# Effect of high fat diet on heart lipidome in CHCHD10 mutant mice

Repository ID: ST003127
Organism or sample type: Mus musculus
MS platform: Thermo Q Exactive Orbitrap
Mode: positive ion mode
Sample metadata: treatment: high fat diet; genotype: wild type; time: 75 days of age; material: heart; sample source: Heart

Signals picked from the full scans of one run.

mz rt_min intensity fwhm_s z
462.297 6.14 4.5e5 7 1
488.394 6.14 3.9e5 8 -
478.328 6.16 2.0e6 9 -
1029.626 6.16 1.5e6 7 -
939.699 6.16 1.2e6 7 1
603.298 6.16 1.2e6 10 -
765.986 6.16 8.2e5 6 2
1055.642 6.16 7.4e5 6 1
515.312 6.16 6.4e5 7 2
627.407 6.16 4.0e5 7 -
619.272 6.16 3.9e5 8 -
524.335 6.16 3.5e5 6 -
479.331 6.18 1.1e6 7 -
580.292 6.18 8.0e5 9 1
1026.658 6.18 4.5e5 7 -
459.247 6.18 3.6e5 9 -
576.280 6.18 2.9e5 8 -
586.308 6.20 1.2e6 9 1
965.714 6.20 1.1e6 9 1
947.703 6.20 7.0e5 9 1
638.278 6.20 6.0e5 9 -
651.444 6.20 5.2e5 9 -
1098.630 6.20 4.7e5 6 -
659.249 6.20 4.0e5 9 -
644.493 6.20 3.1e5 8 -
530.323 6.22 1.5e6 8 1
600.466 6.22 6.1e5 10 -
464.373 6.22 4.3e5 7 -
786.599 6.22 4.1e5 23 -
658.509 6.22 3.7e5 14 -
594.375 6.24 1.5e6 12 1
440.373 6.24 4.9e5 5 -
425.345 6.24 3.3e5 9 -
1046.712 6.26 3.3e6 7 1
1023.723 6.26 5.5e5 5 -
1062.685 6.26 3.9e5 5 -
999.777 6.26 3.2e5 5 -
619.367 6.28 1.1e6 7 1
1096.748 6.28 4.9e5 5 -
620.391 6.28 4.4e5 7 -
1037.724 6.28 4.2e5 7 -
1079.771 6.30 5.0e6 7 1
1056.783 6.30 2.2e6 6 -
346.333 6.30 1.2e6 8 -
566.347 6.30 1.1e6 8 -
527.386 6.30 1.1e6 9 -
511.388 6.30 1.0e6 9 1
1078.765 6.30 8.2e5 6 -
550.350 6.30 7.3e5 7 -
1015.742 6.30 6.9e5 6 -
613.351 6.30 6.5e5 7 1
684.504 6.30 4.9e5 8 -
671.338 6.30 4.9e5 9 -
571.357 6.30 4.5e5 10 -
1071.720 6.30 3.4e5 8 -
692.308 6.30 3.1e5 7 -
1072.728 6.32 3.3e6 6 1
1043.701 6.32 1.5e6 7 1
636.358 6.32 9.5e5 9 -
1076.760 6.32 8.8e5 6 -
339.289 6.32 6.8e5 8 -
1088.701 6.32 6.1e5 5 1
998.774 6.32 5.8e5 7 -
614.483 6.32 5.5e5 39 -
1008.698 6.32 4.7e5 5 -
586.326 6.32 4.5e5 7 1
522.408 6.32 4.4e5 6 -
1049.737 6.32 4.2e5 6 -
815.576 6.32 3.8e5 5 -
544.849 6.32 3.0e5 6 -
560.310 6.34 5.3e6 9 -
545.340 6.34 4.0e6 10 1
525.364 6.34 1.5e6 8 -
485.289 6.34 1.5e6 8 1
522.314 6.34 1.1e6 8 -
502.316 6.34 9.2e5 7 1
530.347 6.34 8.5e5 8 1
1065.683 6.34 8.1e5 6 1
595.316 6.34 7.9e5 10 1
556.441 6.34 7.7e5 8 -
522.322 6.34 7.7e5 7 -
522.302 6.34 4.2e5 7 -
617.298 6.34 3.0e5 8 -
601.334 6.34 2.9e5 8 -
1004.664 6.36 7.3e5 8 1
982.683 6.36 6.2e5 7 1
286.310 6.36 5.5e5 9 -
523.246 6.36 3.1e5 5 -
313.273 6.38 5.6e5 7 1
463.130 6.38 5.3e5 7 1
445.120 6.38 4.8e5 7 1
997.621 6.38 4.8e5 4 1
371.101 6.38 4.6e5 7 -
480.157 6.38 4.1e5 7 1
667.375 6.38 3.6e5 9 1
975.639 6.38 3.1e5 5 -
507.287 6.38 3.0e5 7 -
476.274 6.40 3.4e6 7 1
414.357 6.40 2.2e6 8 1
498.256 6.40 8.3e5 7 1
450.357 6.40 6.5e5 11 1
436.281 6.40 6.0e5 8 1
907.578 6.40 4.2e5 5 1
492.248 6.40 3.8e5 9 1
496.399 6.42 5.1e6 9 1
472.400 6.42 1.1e6 7 1
621.332 6.42 1.1e6 9 1
512.415 6.42 6.1e5 9 1
643.314 6.42 3.4e5 12 1
686.504 6.42 3.3e5 7 1
372.289 6.44 3.6e5 7 1
415.389 6.46 9.1e5 11 1
392.313 6.48 1.0e6 11 1
638.438 6.48 9.9e5 9 1
408.287 6.48 7.6e5 11 1
940.637 6.48 5.8e5 6 1
786.600 6.48 4.7e5 5 1
962.618 6.48 3.1e5 8 1
810.600 6.48 2.8e5 5 -
540.365 6.49 2.8e6 8 1
478.389 6.49 2.6e6 9 1
666.433 6.49 2.4e6 8 1
531.315 6.49 2.3e6 11 1
538.349 6.49 1.3e6 8 1
564.366 6.49 1.2e6 11 1
688.415 6.49 6.5e5 8 1
622.407 6.49 6.4e5 9 1
547.290 6.49 5.0e5 9 -
354.336 6.49 2.9e5 11 1
593.287 6.49 2.8e5 9 -
973.696 6.51 5.5e6 7 1
995.678 6.51 2.7e6 7 1
346.333 6.51 1.3e6 8 1
1017.659 6.51 1.0e6 7 1
440.373 6.51 8.8e5 9 1
1037.725 6.51 5.1e5 7 1
1030.680 6.51 5.1e5 8 1
1015.742 6.51 4.1e5 7 1
1011.648 6.51 4.0e5 6 1
1008.699 6.51 3.9e5 8 1
994.672 6.51 3.5e5 6 -
1039.642 6.51 3.1e5 8 1
642.478 6.51 3.0e5 8 1
1033.629 6.51 2.9e5 7 1
571.304 6.51 2.9e5 7 -
486.346 6.53 5.3e6 8 -
525.308 6.53 3.5e6 8 -
966.651 6.53 2.7e6 6 1
336.325 6.53 2.2e6 12 1
469.341 6.53 1.5e6 8 1
988.632 6.53 1.2e6 6 1
508.327 6.53 9.1e5 8 -
376.318 6.53 8.6e5 9 1
972.690 6.53 6.8e5 6 -
498.415 6.53 5.8e5 7 1
462.297 6.53 5.4e5 7 1
562.347 6.53 5.0e5 9 1
1010.613 6.53 5.0e5 6 -
438.378 6.53 4.5e5 67 1
399.394 6.53 3.7e5 12 1
392.293 6.53 3.3e5 7 -
502.290 6.55 3.8e6 8 1
570.353 6.55 1.9e6 8 1
518.265 6.55 1.0e6 7 1
586.326 6.55 7.2e5 7 -
524.272 6.55 5.5e5 9 1
468.389 6.55 5.4e5 12 1
959.608 6.55 4.8e5 6 1
319.299 6.55 4.3e5 13 1
874.784 6.55 3.8e5 23 1
877.803 6.55 3.3e5 14 -
900.799 6.55 3.3e5 23 1
506.324 6.55 3.0e5 7 1
502.326 6.59 2.6e6 7 1
1109.661 6.59 1.3e6 7 1
1087.679 6.59 1.1e6 7 1
518.300 6.59 9.4e5 8 1
1102.615 6.59 6.2e5 6 1
1131.643 6.59 5.0e5 7 1
639.288 6.61 9.2e5 8 1
1080.634 6.61 4.8e5 7 1
312.362 6.61 4.5e5 11 1
618.360 6.61 3.1e5 8 1
661.270 6.61 3.1e5 11 -
623.316 6.63 6.7e6 8 1
341.304 6.63 2.7e6 9 1
645.298 6.63 1.6e6 9 1
742.500 6.63 9.5e5 7 1
565.313 6.63 6.9e5 9 1
536.371 6.63 6.0e5 11 1
646.391 6.63 4.5e5 8 1
600.350 6.63 2.9e5 7 -
598.452 6.63 2.8e5 8 -
714.468 6.65 3.0e6 7 1
636.423 6.65 8.6e5 11 1
735.397 6.65 6.4e5 8 1
719.423 6.65 4.6e5 8 1
458.383 6.65 4.6e5 8 1
695.358 6.67 7.5e5 7 -
424.363 6.67 4.4e5 11 1
792.410 6.67 3.3e5 8 1
768.374 6.67 3.1e5 7 1
738.425 6.69 5.7e6 8 1
659.286 6.69 4.4e6 8 1
675.260 6.69 4.4e6 8 1
697.361 6.69 3.5e6 8 1
724.409 6.69 3.0e6 8 1
526.314 6.69 3.0e6 9 1
681.342 6.69 2.0e6 8 -
696.380 6.69 1.1e6 8 -
710.393 6.69 1.1e6 8 1
597.333 6.69 8.9e5 11 1
548.295 6.69 6.5e5 9 1
619.314 6.69 3.1e5 8 1
352.321 6.71 2.9e6 9 1
700.313 6.71 1.1e6 8 1
335.294 6.71 5.6e5 9 1
397.378 6.71 3.3e5 8 1
374.303 6.73 6.1e5 8 1
358.368 6.75 3.8e6 8 1
506.360 6.75 2.0e6 8 1
425.266 6.75 6.8e5 10 1
441.240 6.75 5.9e5 8 1
504.341 6.77 5.5e5 7 1
506.324 6.77 3.4e5 8 1
509.303 6.77 3.3e5 7 1
623.349 6.79 2.2e6 10 1
504.405 6.79 9.8e5 8 1
532.337 6.79 7.3e5 10 1
645.331 6.79 6.2e5 11 1
324.290 6.81 1.4e6 7 1
380.337 6.81 2.9e5 10 1
536.371 6.89 4.7e5 11 1
508.376 6.91 3.4e6 10 1
650.439 6.91 2.7e6 11 1
460.280 6.91 2.4e6 8 1
430.390 6.91 2.3e6 6 1
482.262 6.91 1.0e6 8 1
535.301 6.91 2.9e5 8 1
495.308 6.91 2.9e5 10 1
476.254 6.91 2.8e5 8 -
513.319 6.93 3.2e5 8 1
370.368 6.99 6.8e5 10 1
314.341 6.99 3.6e5 10 1
649.364 7.01 1.0e6 10 1
440.373 7.01 9.2e5 10 1
535.318 7.01 4.8e5 8 1
671.345 7.01 3.0e5 11 1
526.431 7.03 5.5e5 56 1
468.308 7.05 7.5e5 8 1
464.313 7.07 5.7e6 10 1
486.295 7.07 1.2e6 10 1
440.314 7.07 3.0e5 7 -
508.277 7.09 5.2e5 8 1
466.389 7.09 4.6e5 11 1
676.454 7.09 2.9e5 22 -
420.332 7.11 5.8e5 67 1
280.263 7.11 2.8e5 8 -
546.353 7.17 3.1e6 9 1
638.402 7.17 9.3e5 9 1
562.326 7.17 6.1e5 9 1
624.387 7.17 3.2e5 10 1
631.330 7.17 2.8e5 9 1
511.318 7.21 5.8e5 9 1
489.335 7.21 3.1e5 10 1
550.387 7.25 1.0e6 10 1
270.315 7.25 9.0e5 10 1
563.265 7.25 3.6e5 10 1
472.400 7.32 6.3e6 12 1
326.378 7.32 6.0e5 10 1
587.349 7.32 3.7e5 9 1
780.557 7.38 3.3e5 7 -
407.255 7.38 3.0e5 6 1
498.415 7.40 2.5e6 8 1
872.629 7.40 5.0e5 8 1
608.392 7.42 1.1e6 13 -
515.352 7.42 3.3e5 5 -
614.341 7.44 2.4e6 13 -
622.408 7.44 2.1e6 13 1
554.176 7.44 1.3e6 9 1
679.476 7.44 1.1e6 13 -
371.101 7.44 7.7e5 8 1
355.069 7.44 5.9e5 6 -
609.325 7.44 4.8e5 13 -
1154.693 7.45 1.5e6 8 1
850.521 7.45 5.6e5 6 -
1100.644 7.45 5.2e5 7 1
1085.688 7.47 4.8e6 8 1
506.359 7.47 4.7e6 8 1
1070.217 7.47 3.2e6 7 1
1067.208 7.47 9.6e5 6 -
1058.719 7.47 8.6e5 8 2
1027.668 7.47 7.3e5 6 -
341.304 7.47 7.2e5 10 1
648.423 7.47 6.4e5 8 -
524.052 7.47 4.9e5 8 -
482.324 7.49 3.3e6 8 1
808.033 7.49 3.2e6 9 2
1112.706 7.49 1.0e6 7 -
805.025 7.49 9.2e5 8 2
1074.191 7.49 8.9e5 5 2
1005.685 7.49 8.3e5 6 -
626.297 7.49 6.1e5 10 -
524.689 7.49 5.7e5 8 -
543.342 7.51 1.5e6 9 2
608.324 7.51 1.2e6 13 -
828.604 7.51 8.7e5 7 1
552.328 7.51 6.3e5 9 1
504.307 7.51 6.1e5 10 -
1137.701 7.51 5.3e5 9 -
550.828 7.51 4.7e5 9 -
546.308 7.53 6.7e5 12 -
551.330 7.53 5.3e5 10 -
680.478 7.53 5.3e5 10 -
781.058 7.53 5.1e5 9 -
625.312 7.53 5.0e5 13 -
1189.669 7.53 4.3e5 9 -
554.336 7.53 4.1e5 10 -
868.010 7.53 4.1e5 10 2
487.278 7.53 3.6e5 14 -
374.362 7.55 1.3e6 9 -
615.343 7.55 8.9e5 13 -
647.302 7.55 6.0e5 15 -
623.349 7.55 5.3e5 9 1
1073.742 7.55 4.4e5 7 -
582.422 7.55 4.1e5 6 -
644.327 7.55 4.0e5 5 1
546.317 7.55 3.5e5 5 -
550.386 7.57 5.3e6 8 1
631.329 7.57 1.6e6 16 -
666.309 7.57 1.1e6 15 -
687.279 7.57 5.5e5 15 1
604.309 7.57 4.4e5 7 -
733.436 7.57 3.7e5 12 -
427.389 7.57 3.6e5 6 -
809.577 7.57 3.3e5 20 1
630.307 7.57 3.1e5 6 -
572.368 7.59 5.7e5 7 -
678.469 7.59 4.9e5 6 -
662.439 7.59 4.3e5 7 -
584.474 7.59 3.0e5 9 -
649.364 7.61 1.0e6 11 1
784.577 7.63 1.4e6 9 1
714.535 7.63 5.2e5 8 -
452.313 7.65 3.1e5 8 -
566.345 7.65 3.0e5 14 -
300.289 7.67 1.2e6 8 1
563.349 7.69 4.2e5 7 1
506.420 7.69 3.7e5 17 1
540.446 7.69 3.0e5 18 1
694.465 7.71 1.7e6 12 1
442.389 7.71 1.1e6 11 1
541.366 7.71 3.1e5 10 1
666.470 7.73 8.5e5 11 1
314.341 7.75 3.2e6 12 1
468.404 7.75 5.5e5 9 1
716.447 7.75 5.0e5 7 1
876.800 7.75 4.9e5 23 1
510.355 7.75 4.1e5 8 1
874.785 7.75 4.1e5 23 -
740.551 7.77 2.2e6 8 1
650.439 7.77 7.1e5 9 1
566.276 7.77 4.5e5 12 1
524.404 7.77 3.3e5 9 1
580.360 7.77 3.0e5 15 1
985.622 7.79 5.0e6 7 1
520.280 7.79 4.0e6 8 1
526.288 7.79 3.1e6 13 1
464.313 7.79 2.5e6 9 1
341.305 7.79 2.1e6 9 1
1007.604 7.79 1.9e6 9 1
1027.669 7.79 1.6e6 7 1
1005.687 7.79 9.4e5 7 1
670.510 7.79 7.0e5 8 1
1029.586 7.79 7.0e5 9 1
542.261 7.79 5.8e5 13 1
1049.651 7.79 3.0e5 9 1
354.336 7.81 9.7e5 13 -
1001.589 7.81 7.7e5 8 1
336.326 7.81 6.6e5 13 1
1023.572 7.81 5.7e5 9 1
588.258 7.81 4.2e5 11 1
986.123 7.81 3.1e5 6 -
838.598 7.81 3.0e5 17 2
566.381 7.83 5.2e5 8 1
376.318 7.83 3.9e5 15 -
594.275 7.83 3.6e5 12 -
611.266 7.85 4.0e5 15 -
646.247 7.87 2.8e5 15 1
326.305 7.89 1.3e6 10 1
902.816 7.89 3.9e5 24 1
786.602 7.89 3.7e5 13 -
508.340 7.89 3.6e5 10 1
900.800 7.89 2.9e5 19 -
696.525 7.91 3.1e6 8 1
626.484 7.91 5.3e5 10 1
664.455 7.95 8.7e5 11 1
373.211 7.95 5.3e5 9 1
435.182 7.95 3.0e5 10 1
538.387 7.97 4.5e5 13 1
